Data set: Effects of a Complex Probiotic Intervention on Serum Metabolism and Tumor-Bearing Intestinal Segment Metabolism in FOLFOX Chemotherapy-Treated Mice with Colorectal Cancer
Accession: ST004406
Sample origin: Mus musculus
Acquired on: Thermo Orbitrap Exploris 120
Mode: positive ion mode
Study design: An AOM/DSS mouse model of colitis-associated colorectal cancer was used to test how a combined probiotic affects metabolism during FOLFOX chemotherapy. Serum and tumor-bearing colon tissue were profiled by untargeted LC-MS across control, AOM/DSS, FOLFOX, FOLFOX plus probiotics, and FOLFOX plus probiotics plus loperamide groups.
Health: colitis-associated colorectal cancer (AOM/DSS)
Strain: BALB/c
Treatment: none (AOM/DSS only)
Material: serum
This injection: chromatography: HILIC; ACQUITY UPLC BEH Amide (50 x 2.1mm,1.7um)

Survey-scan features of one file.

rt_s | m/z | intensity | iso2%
54 | 221.154 | 8.2e4 | -
54 | 148.072 | 7.9e4 | -
54 | 237.159 | 7.0e4 | -
54 | 872.560 | 6.1e4 | -
54 | 172.152 | 6.1e4 | -
55 | 329.140 | 1.9e5 | -
55 | 88.022 | 1.3e5 | -
55 | 258.108 | 1.1e5 | -
55 | 323.183 | 1.1e5 | -
55 | 238.155 | 1.0e5 | -
55 | 850.569 | 7.5e4 | -
55 | 544.340 | 6.7e4 | -
55 | 126.066 | 6.1e4 | -
55 | 145.076 | 1.2e6 | -
55 | 137.046 | 1.0e6 | -
55 | 457.023 | 7.4e5 | -
55 | 441.049 | 5.0e5 | -
55 | 300.253 | 4.2e5 | -
55 | 258.984 | 2.5e5 | -
55 | 274.958 | 1.9e5 | -
55 | 472.997 | 1.9e5 | -
55 | 289.064 | 1.7e5 | -
55 | 243.010 | 1.2e5 | -
55 | 407.183 | 1.1e5 | -
55 | 547.244 | 9.8e4 | -
55 | 494.979 | 8.6e4 | -
55 | 347.150 | 8.3e4 | -
55 | 327.201 | 7.4e4 | -
55 | 123.092 | 6.6e4 | -
55 | 352.058 | 6.3e4 | -
56 | 130.159 | 7.4e5 | -
56 | 220.108 | 3.1e5 | -
56 | 222.058 | 2.7e5 | -
56 | 184.003 | 1.4e5 | -
56 | 479.005 | 7.7e4 | -
56 | 856.582 | 6.5e4 | -
56 | 468.389 | 6.3e4 | -
57 | 650.439 | 1.8e5 | -
57 | 601.277 | 1.2e5 | -
57 | 139.042 | 1.1e5 | -
57 | 113.107 | 6.8e4 | -
57 | 107.049 | 6.4e4 | -
57 | 158.154 | 5.4e4 | -
57 | 150.112 | 1.3e6 | -
57 | 120.066 | 7.3e5 | -
57 | 90.055 | 2.9e5 | -
57 | 246.133 | 8.6e4 | -
57 | 757.593 | 7.9e4 | -
57 | 180.102 | 7.8e4 | -
58 | 321.059 | 8.6e5 | -
58 | 305.085 | 5.1e5 | -
58 | 596.416 | 7.7e4 | -
58 | 395.135 | 6.8e4 | -
58 | 500.189 | 6.2e4 | -
58 | 89.079 | 6.1e4 | -
59 | 151.061 | 9.8e5 | -
59 | 283.103 | 6.9e5 | -
59 | 218.211 | 1.4e5 | -
59 | 103.039 | 1.3e5 | -
59 | 893.559 | 5.7e4 | -
59 | 138.055 | 3.9e5 | -
59 | 186.076 | 3.8e5 | -
59 | 310.222 | 1.8e5 | -
59 | 132.066 | 1.2e5 | -
59 | 179.074 | 1.0e5 | -
59 | 453.343 | 9.7e4 | -
59 | 226.069 | 9.0e4 | -
59 | 409.183 | 6.4e4 | -
59 | 106.032 | 6.3e4 | -
59 | 905.593 | 5.9e4 | -
60 | 114.091 | 7.0e5 | -
60 | 158.012 | 2.6e5 | -
60 | 98.975 | 1.1e5 | -
60 | 144.066 | 7.2e4 | -
60 | 629.502 | 6.3e4 | -
60 | 121.966 | 5.9e4 | -
61 | 517.204 | 1.7e5 | -
61 | 386.200 | 1.1e5 | -
61 | 98.060 | 8.9e4 | -
61 | 110.060 | 6.2e4 | -
61 | 104.992 | 5.8e4 | -
61 | 181.028 | 3.9e5 | -
61 | 512.467 | 2.4e5 | -
61 | 375.130 | 2.1e5 | -
61 | 107.967 | 1.2e5 | -
61 | 217.097 | 8.0e4 | -
61 | 480.309 | 7.4e4 | -
61 | 275.277 | 6.7e4 | -
61 | 520.509 | 6.2e4 | -
62 | 176.070 | 1.6e6 | -
62 | 140.002 | 7.0e5 | -
62 | 222.020 | 6.5e5 | -
62 | 233.092 | 3.4e5 | -
62 | 257.090 | 3.0e5 | -
62 | 104.107 | 2.2e5 | -
62 | 206.081 | 1.9e5 | -
62 | 139.915 | 1.5e5 | -
62 | 234.100 | 1.3e5 | -
62 | 123.941 | 9.7e4 | -
62 | 418.165 | 9.4e4 | -
62 | 469.207 | 7.4e4 | -
62 | 204.065 | 6.8e4 | -
63 | 206.046 | 5.3e5 | -
63 | 273.063 | 2.7e5 | -
63 | 142.035 | 9.5e4 | -
63 | 249.087 | 7.0e4 | -
63 | 159.063 | 5.9e4 | -
63 | 224.017 | 5.4e4 | -
63 | 139.050 | 2.9e6 | -
63 | 160.060 | 3.7e5 | -
63 | 165.051 | 2.0e5 | -
63 | 277.068 | 1.5e5 | -
63 | 157.975 | 9.5e4 | -
63 | 354.337 | 5.5e4 | -
63 | 838.629 | 5.5e4 | -
64 | 199.001 | 3.8e5 | -
64 | 158.972 | 1.4e5 | -
64 | 585.476 | 6.8e4 | -
64 | 293.029 | 6.8e4 | -
64 | 124.024 | 5.9e4 | -
64 | 176.983 | 5.8e4 | -
64 | 139.988 | 5.8e4 | -
64 | 95.060 | 5.3e4 | -
65 | 174.185 | 1.0e6 | -
65 | 199.999 | 2.4e5 | -
65 | 252.002 | 8.9e4 | -
65 | 227.075 | 6.1e4 | -
65 | 478.293 | 5.7e4 | -
65 | 510.452 | 1.6e5 | -
65 | 249.028 | 1.5e5 | -
65 | 74.099 | 9.5e4 | -
65 | 175.954 | 6.6e4 | -
66 | 136.062 | 2.9e5 | -
66 | 845.593 | 8.9e4 | -
66 | 253.141 | 8.3e4 | -
66 | 131.081 | 6.6e4 | -
67 | 324.059 | 1.4e6 | -
67 | 416.301 | 6.9e5 | -
67 | 127.098 | 4.4e5 | -
67 | 162.066 | 3.5e5 | -
67 | 530.324 | 1.9e5 | -
67 | 204.086 | 1.8e5 | -
67 | 829.619 | 1.7e5 | -
67 | 831.635 | 1.6e5 | -
67 | 379.223 | 1.3e5 | -
67 | 213.148 | 1.2e5 | -
67 | 259.053 | 1.1e5 | -
67 | 139.112 | 9.5e4 | -
67 | 300.034 | 9.2e4 | -
67 | 276.196 | 9.1e4 | -
67 | 300.144 | 8.5e4 | -
67 | 308.085 | 7.1e5 | -
67 | 267.059 | 5.5e5 | -
67 | 554.324 | 3.7e5 | -
67 | 317.211 | 3.5e5 | -
67 | 243.097 | 3.0e5 | -
67 | 165.066 | 2.1e5 | -
67 | 510.355 | 2.0e5 | -
67 | 325.017 | 1.6e5 | -
67 | 339.134 | 1.5e5 | -
67 | 231.088 | 1.5e5 | -
67 | 454.293 | 1.2e5 | -
67 | 89.035 | 1.0e5 | -
67 | 482.324 | 9.4e4 | -
67 | 364.142 | 8.4e4 | -
67 | 743.573 | 7.4e4 | -
67 | 827.608 | 7.3e4 | -
68 | 363.216 | 8.7e5 | -
68 | 112.050 | 7.2e5 | -
68 | 335.222 | 7.0e5 | -
68 | 96.922 | 3.4e5 | -
68 | 79.230 | 3.0e5 | -
68 | 79.008 | 2.4e5 | -
68 | 114.893 | 1.6e5 | -
68 | 498.325 | 1.5e5 | -
68 | 837.678 | 8.7e4 | -
69 | 257.113 | 1.4e6 | -
69 | 129.066 | 1.2e6 | -
69 | 79.452 | 4.5e5 | -
69 | 85.028 | 2.5e5 | -
69 | 87.055 | 2.2e5 | -
69 | 778.595 | 2.1e5 | -
69 | 262.103 | 1.6e5 | -
69 | 508.340 | 1.2e5 | -
69 | 740.085 | 1.1e5 | -
69 | 484.436 | 1.0e5 | -
69 | 98.919 | 9.6e4 | -
69 | 150.076 | 8.9e4 | -
69 | 245.077 | 1.6e6 | -
69 | 731.999 | 1.1e6 | -
69 | 730.002 | 5.6e5 | -
69 | 720.018 | 4.2e5 | -
69 | 203.081 | 4.1e5 | -
69 | 345.002 | 3.3e5 | -
69 | 745.093 | 2.7e5 | -
69 | 737.103 | 2.7e5 | -
69 | 526.431 | 2.7e5 | -
69 | 290.002 | 2.3e5 | -
69 | 366.081 | 2.2e5 | -
69 | 91.966 | 2.0e5 | -
